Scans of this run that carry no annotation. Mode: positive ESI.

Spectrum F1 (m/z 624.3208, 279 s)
223.0518		2
224.0549		2
225.0567		2
272.2107		2
273.2106		2
280.1186		2
281.1208		2
336.1834		2
337.1901		2
338.1856		2
455.1303		4
456.1330		4
510.1925		3
511.1906		11
512.1943		17
567.2572		5
568.2574		14
624.3199		100

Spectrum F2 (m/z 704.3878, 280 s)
84.0816		3
341.0126		2
342.0254		2
356.0566		1
357.0591		2
371.0980		2
372.1075		2
373.1005		5
429.0748		2
431.0927		6
447.1132		2
509.1895		2
565.2584		2
621.3005		5
643.2878		12
644.2956		100
663.3436		2
669.1613		2

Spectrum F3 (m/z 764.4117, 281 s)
102.0924		3
143.1550		33
144.1396		2
144.1572		7
223.0535		2
271.2067		2
279.1161		2
335.1732		4
453.1250		3
509.1853		16
565.2445		14
579.5389		3
621.3101		100
663.3250		20
704.3087		8
722.4081		2
746.4958		2
764.4067		11

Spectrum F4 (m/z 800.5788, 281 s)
184.0735		25
185.0748		2
782.5664		100
800.5748		69

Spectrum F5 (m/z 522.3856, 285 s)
102.1304		1
155.0092		1
184.0773		2
198.0560		1
350.3822		25
368.3893		12
372.9763		1
380.2416		1
427.3616		3
448.3564		3
481.2793		1
487.3546		1
487.3805		3
504.3560		2
504.3758		5
504.3961		4
505.3294		1
522.3922		100

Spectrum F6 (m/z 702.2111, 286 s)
149.0485		2
184.0741		15
223.0661		8
266.9969		6
281.0488		16
297.0807		10
315.0901		4
341.0155		19
355.0731		47
371.1017		46
429.0891		32
445.1224		25
463.1339		4
503.1093		5
643.2915		14
644.2916		20
667.1919		9
702.2128		100

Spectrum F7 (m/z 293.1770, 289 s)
88.1107		22
102.1294		23
113.9486		21
128.9506		4
159.0344		5
172.9848		29
173.0119		10
209.0962		22
210.1252		37
210.1623		58
234.1598		12
251.1358		6
251.1850		18
256.9623		19
274.9164		13
293.1747		100

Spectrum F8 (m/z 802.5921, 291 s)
178.1221		1
182.1645		1
184.0733		20
185.0762		2
186.0803		2
722.5485		2
722.5710		1
742.3693		2
784.5822		100
802.5890		77

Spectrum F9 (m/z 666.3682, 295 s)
223.0513		1
279.1173		2
335.1762		1
335.1846		2
397.0568		1
433.1567		3
453.1248		2
509.1873		10
565.2464		8
621.3119		72
664.2606		2
666.3687		100

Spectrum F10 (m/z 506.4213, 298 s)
74.0980		45
88.1128		100
433.3197		16
453.2267		10
489.2088		6
489.3528		17

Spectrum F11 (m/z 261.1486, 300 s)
55.9919		2
98.9770		100
99.9780		23
140.0018		27
141.0072		7
158.9986		23
159.0325		11
159.9928		36
160.0317		19
219.0605		13

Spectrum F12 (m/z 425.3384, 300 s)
59.0613		2
88.1093		3
177.1135		1
240.1487		2
296.1276		2
365.2824		6
407.2393		6
407.2621		2
425.3333		100

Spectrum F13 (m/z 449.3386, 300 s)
59.0628		55
405.0235		1
449.3369		100

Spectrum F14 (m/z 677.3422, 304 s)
125.0013		3
166.0629		2
184.0733		100
185.0768		36
186.0782		15
558.1639		2
616.1948		3
617.1801		26
659.5394		4
675.3477		2
675.5513		2

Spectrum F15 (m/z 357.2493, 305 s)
162.9432		17
236.2356		16
348.2398		22
357.2524		100

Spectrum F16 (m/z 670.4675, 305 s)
119.0872		23
239.2313		32
385.2911		35
501.3682		19
519.3477		17
519.3656		73
653.4434		100
653.4855		4
670.4746		93

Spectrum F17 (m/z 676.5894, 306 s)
86.0978		2
124.9997		4
184.0731		100
185.0762		32
658.5383		7
674.3870		2

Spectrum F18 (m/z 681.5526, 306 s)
59.0640		1
215.1427		1
280.2588		1
453.1112		1
468.4749		3
474.4682		1
492.4773		1
498.4859		14
509.1862		2
565.2460		3
621.3131		11
622.4767		29
639.3256		1
681.5514		100

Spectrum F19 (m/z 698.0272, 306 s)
86.0980		2
146.9833		3
474.4784		3
493.4757		1
514.4594		72
515.4653		15
638.4515		100
639.4543		27
698.0278		10

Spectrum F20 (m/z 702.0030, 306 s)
135.1186		1
184.0664		1
184.0772		2
236.2378		1
360.9914		3
447.2657		3
456.2727		5
456.7706		2
474.4579		7
492.4834		11
663.4617		5
669.3935		3
672.4746		2
702.0048		100

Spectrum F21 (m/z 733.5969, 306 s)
184.0733		33
657.5293		1
675.5458		100
733.5959		19

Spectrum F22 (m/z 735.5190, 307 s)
184.0726		28
185.0786		8
186.0843		7
514.4602		10
552.4767		3
617.1784		24
638.4387		6
638.4622		10
654.4131		4
675.2343		4
675.9698		3
676.4932		5
676.5414		13
677.5535		100
697.5231		21
697.5546		8
705.5146		17
735.5225		45

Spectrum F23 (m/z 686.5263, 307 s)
184.0732		53
514.4549		38
638.4507		46
645.2997		19
656.9996		5
675.5540		100
686.5352		43

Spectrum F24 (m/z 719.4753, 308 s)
99.0943		2
163.1173		1
184.0757		15
203.1426		2
219.1753		100
278.1151		2
428.2171		2
496.2794		12
616.4062		18
616.4275		5
646.3646		9
646.3829		3
660.4374		5
700.1865		3
702.4515		87
719.4775		87

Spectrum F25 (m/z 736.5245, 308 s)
184.0748		13
553.4684		4
553.4874		4
595.4456		4
595.4824		24
639.4553		6
676.2366		5
676.4886		6
677.4736		26
678.5016		13
678.5325		6
678.5615		7
697.5349		26
698.5289		5
705.5067		13
705.5374		4
706.5076		12
736.5304		100

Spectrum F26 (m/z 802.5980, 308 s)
184.0736		24
743.4511		1
784.5885		100
802.5966		76

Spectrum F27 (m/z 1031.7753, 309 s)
623.3306		8
697.4926		6
697.5187		9
697.5453		14
971.4279		9
971.4609		7
1001.7685		5
1013.6349		2
1014.6710		10
1031.7864		100

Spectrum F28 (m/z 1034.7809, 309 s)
413.2665		67
514.4616		20
643.2946		74
644.3036		69
697.5100		33
697.5305		100
697.5709		23
999.7471		15

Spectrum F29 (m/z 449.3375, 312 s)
59.0633		90
175.1124		2
271.1245		2
391.2335		4
419.2454		32
449.3391		100

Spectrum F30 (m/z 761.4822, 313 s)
179.1037		3
184.0728		19
185.0775		9
186.0729		5
219.1743		78
540.4749		4
576.2803		3
632.3239		20
632.3436		16
664.4503		4
664.4797		8
688.3940		30
701.5680		4
702.5695		19
703.5637		100
723.5453		19
731.5322		14
744.4634		28

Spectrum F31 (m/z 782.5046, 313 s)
161.0978		3
184.0760		6
217.1584		11
219.1753		20
260.1647		11
303.1717		2
346.1779		14
541.4852		4
564.3452		28
623.5249		2
697.5222		2
723.5272		5
724.5364		8
724.5561		3
764.5167		5
764.5465		14
764.5690		5
782.5114		100

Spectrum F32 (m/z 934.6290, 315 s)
415.1773		38
471.2267		29
527.3030		86
563.2220		41
581.2205		11
583.3543		27
619.3075		18
637.2899		49
675.3609		26
693.3669		100
731.4221		32
749.3750		15
749.4209		95
749.4518		48
805.4703		13
805.4988		16
872.4849		21
874.4432		14

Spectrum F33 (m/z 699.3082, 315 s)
184.0746		7
514.4601		11
516.4693		11
595.1744		24
639.1503		100

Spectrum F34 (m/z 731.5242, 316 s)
111.0960		57
184.0726		65
185.0775		14
472.7786		23
540.4486		25
540.4634		37
664.4769		27
701.9897		56
723.5383		100
723.5710		29

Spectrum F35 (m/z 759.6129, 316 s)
184.0737		26
683.5489		1
701.5608		100
759.6121		14

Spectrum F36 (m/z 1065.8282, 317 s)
540.4631		3
540.4869		2
541.4761		3
544.5089		3
648.4918		7
664.4661		17
675.3980		1
675.4161		4
675.4415		6
675.4767		1
706.5621		2
707.5712		28
723.5410		100
724.5512		10
1030.6931		3
1044.9910		3
1048.6833		5
1065.8287		80

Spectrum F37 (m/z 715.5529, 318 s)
184.0655		4
250.2501		3
262.2552		5
263.2535		15
517.4816		11
524.5014		38
534.4868		8
535.4738		8
540.4843		11
541.4751		4
616.1880		24
648.4714		7
648.4969		19
656.4420		18
664.4622		22
697.5284		4
697.5507		17
707.5662		100

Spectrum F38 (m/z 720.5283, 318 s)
100.1134		2
415.1778		2
500.4845		3
518.4979		3
621.3495		100
690.9939		1
720.5334		28

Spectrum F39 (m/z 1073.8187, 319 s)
540.4774		6
643.3361		2
664.4618		10
675.4153		1
723.5441		100
724.5311		1
724.5614		4
1053.6521		1
1070.8887		1
1073.8186		67

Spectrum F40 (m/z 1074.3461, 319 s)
540.4787		7
541.4678		3
664.4546		6
664.4825		6
665.4502		2
665.4839		8
723.5421		100
724.5474		42
724.5937		5
725.5496		4

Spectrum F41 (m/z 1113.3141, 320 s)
104.1115		2
540.4794		4
621.3559		1
664.4713		11
665.4494		3
701.5547		4
707.5546		1
723.5538		50
723.5930		3
724.5417		13
724.5690		2
802.4879		8
1082.3099		21
1082.3438		4
1113.3007		100

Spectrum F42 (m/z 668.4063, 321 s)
159.0795		10
163.1093		1
175.0154		4
215.1453		7
231.0797		5
253.1213		9
287.1326		2
309.1838		4
483.1927		1
539.2550		11
595.3168		25
622.3271		3
623.3135		3
623.3589		9
651.3795		100
668.3964		34

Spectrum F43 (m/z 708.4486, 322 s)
88.1129		100
494.4829		5
525.5098		17
567.4350		8
621.3426		35
632.3168		6
649.4692		4
649.4991		16
690.3889		8
691.3491		7

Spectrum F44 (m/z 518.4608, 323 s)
84.0784		6
88.1131		52
100.1108		3
431.3539		56
518.4551		100

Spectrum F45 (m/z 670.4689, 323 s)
119.0863		19
129.0556		2
267.2659		1
385.2995		2
413.3242		5
515.3767		4
519.3710		3
533.3835		11
635.4368		4
653.4382		100
670.4710		44

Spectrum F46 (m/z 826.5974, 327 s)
184.0735		21
621.4956		4
643.4689		70
767.4619		62
768.5453		6
808.5859		100

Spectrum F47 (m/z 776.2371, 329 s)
184.0725		21
185.0771		6
281.0511		14
341.0207		19
355.0680		34
371.1034		39
415.0437		6
429.0833		24
445.1211		20
503.1075		17
593.4471		42
616.1594		8
690.5092		8
717.4549		47
725.5466		8
741.1850		17
749.5529		30
776.2357		100

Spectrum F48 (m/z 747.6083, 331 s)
86.1012		1
124.9994		1
184.0735		40
491.3600		2
689.5597		47
729.5780		3
729.6069		1
745.2330		1
747.6042		100

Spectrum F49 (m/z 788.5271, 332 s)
184.0732		14
605.4456		2
729.4482		3
730.5392		100
788.5266		32

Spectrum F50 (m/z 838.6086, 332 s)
184.0737		14
548.4731		1
561.5197		2
570.4554		1
694.4462		2
753.5234		20
755.5488		2
778.5242		2
780.5522		100
820.6082		5
820.6445		3
838.6130		29

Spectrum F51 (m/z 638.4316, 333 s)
88.0749		1
88.1125		20
215.1451		1
223.0539		2
271.2079		2
279.1161		2
335.1754		4
397.0577		2
453.1328		3
509.1875		21
565.2515		13
621.3115		100
638.4343		88

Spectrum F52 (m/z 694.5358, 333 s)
74.0996		1
143.1528		11
144.1605		1
184.0715		6
185.0802		3
186.0767		1
327.2959		1
407.2615		3
579.5369		100
677.5233		2
694.5353		55

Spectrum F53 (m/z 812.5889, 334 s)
184.0738		15
629.5176		2
671.5043		2
693.4722		1
752.5182		5
754.5411		100
794.6027		10
806.5092		1
812.5983		15

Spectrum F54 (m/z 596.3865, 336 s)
104.1061		1
327.0888		7
383.1294		3
383.1534		14
439.1997		47
489.0426		4
495.2697		38
551.3279		72
596.3849		100

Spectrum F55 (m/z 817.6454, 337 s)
184.0728		15
217.1586		2
219.1743		3
364.1848		1
470.2318		1
564.3476		1
576.2662		2
632.3268		2
688.3876		2
730.5366		100

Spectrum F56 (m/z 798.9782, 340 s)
149.0205		6
184.0724		100
219.1646		10
311.2553		7
391.2919		29
502.3355		12
613.5251		25
615.4797		7
686.5080		7
737.5565		18
739.4666		15
739.4992		20
752.5524		8
778.5089		8
778.5621		5
779.9726		5
780.5796		49
795.5050		31

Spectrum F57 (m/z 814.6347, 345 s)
184.0734		12
631.4721		2
755.4628		3
756.5551		100

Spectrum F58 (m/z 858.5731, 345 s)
178.1178		10
184.0738		57
262.0547		34
544.3329		25
573.4929		20
713.5163		16
756.5005		16
756.5510		43
757.5538		100
758.5657		75
758.6000		10
766.5884		13
776.6015		13
798.4893		18
799.5122		10
800.5847		62
814.4936		14
814.5359		10

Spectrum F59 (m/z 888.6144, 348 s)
184.0733		12
339.2927		3
341.3018		5
341.3210		1
342.3043		5
565.3198		1
584.3318		1
611.5300		2
627.5298		16
627.5616		3
628.5378		100
703.5787		2
830.5671		97
888.6189		17

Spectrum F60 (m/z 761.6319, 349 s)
184.0740		26
685.5615		1
703.5757		100
761.6290		13

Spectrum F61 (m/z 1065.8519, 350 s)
184.0731		18
520.5051		2
542.4956		7
666.4808		22
685.5716		1
703.5739		100
704.5640		3
723.2512		2
725.5573		78
726.5352		3
886.6334		3
1062.4287		1
1065.8457		49

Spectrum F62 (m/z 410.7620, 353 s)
86.0984		4
124.9980		3
162.9430		2
319.1963		100
410.7652		30

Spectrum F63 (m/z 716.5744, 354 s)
184.0742		17
247.2441		2
252.2682		7
264.2703		36
282.2783		3
429.0818		2
506.4979		12
518.4993		36
520.5161		7
536.5040		47
554.5106		11
574.4918		2
575.4970		17
666.4875		3
698.5558		100
698.5922		1
706.5562		3
716.5652		80

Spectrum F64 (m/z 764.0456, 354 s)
184.0703		23
450.3064		28
478.3228		11
622.4860		33
623.4940		100
623.5262		59
623.9112		7
666.4893		54
705.5691		14
705.5900		17
706.5374		42
706.5599		42
725.5571		14
743.5433		53
756.5508		93

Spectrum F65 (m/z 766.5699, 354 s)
146.9819		8
184.0749		5
561.4900		19
583.4727		77
623.5093		3
625.5162		18
707.4603		100
708.5415		6
727.5782		4
728.5170		9
764.0776		3

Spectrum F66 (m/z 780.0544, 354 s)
124.9992		4
184.0744		100
596.4741		21
720.4626		6
720.4905		10
780.0474		8

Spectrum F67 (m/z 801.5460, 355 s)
184.0719		2
203.1448		1
219.1749		34
443.2472		1
502.2582		1
502.3303		11
599.5087		4
621.4757		1
661.4283		4
664.2539		1
664.2856		1
761.4407		1
782.5637		4
784.5255		6
796.5112		1
798.5657		1
801.5448		100

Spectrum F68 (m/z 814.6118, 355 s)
184.0739		15
502.3214		2
628.5431		2
629.5457		9
673.5247		1
674.4169		1
729.5125		1
756.5549		100
796.6304		1

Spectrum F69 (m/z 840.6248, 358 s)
184.0730		13
782.5694		100
840.6155		25

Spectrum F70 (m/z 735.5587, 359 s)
184.0738		18
185.0753		5
262.2540		4
357.9714		6
502.4950		8
520.5045		6
522.5250		14
528.5107		9
528.5323		4
546.5208		15
552.5320		71
610.2386		4
676.5273		100
706.0287		13
733.2646		7

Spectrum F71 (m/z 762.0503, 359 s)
184.0723		8
500.3213		2
502.3320		8
528.5127		4
573.5012		6
599.4949		6
615.4944		3
621.4897		6
621.5020		4
622.9279		2
634.9430		4
682.4615		10
703.5688		10
732.5075		3
741.8777		1
745.5494		5
759.6016		4
762.0437		100

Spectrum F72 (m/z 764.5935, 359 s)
184.0739		18
337.2745		7
339.2906		2
526.3231		1
579.5348		4
623.5059		100
706.5371		23
751.5777		1
762.1290		1

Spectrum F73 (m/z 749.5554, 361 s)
184.0730		10
185.0791		2
275.0731		2
363.2446		1
547.5402		1
583.2547		7
608.5003		7
608.5215		3
639.3206		17
646.4716		1
691.5684		4
705.5997		1
720.0104		3
732.5333		6
732.5576		1
744.5392		1
744.5692		2
749.5573		100

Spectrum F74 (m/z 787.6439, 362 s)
184.0731		33
185.0771		3
186.0775		3
478.3214		2
550.3253		2
604.4766		2
604.5327		4
646.4803		4
668.4918		5
727.5669		18
728.4568		2
728.4827		4
729.5875		100
769.5722		2
770.5553		2
770.5922		2
782.5649		2
782.5933		2

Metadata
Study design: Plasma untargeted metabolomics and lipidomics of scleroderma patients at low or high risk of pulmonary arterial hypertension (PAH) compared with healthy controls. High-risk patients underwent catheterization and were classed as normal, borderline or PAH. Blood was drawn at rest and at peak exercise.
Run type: pooled QC
Method: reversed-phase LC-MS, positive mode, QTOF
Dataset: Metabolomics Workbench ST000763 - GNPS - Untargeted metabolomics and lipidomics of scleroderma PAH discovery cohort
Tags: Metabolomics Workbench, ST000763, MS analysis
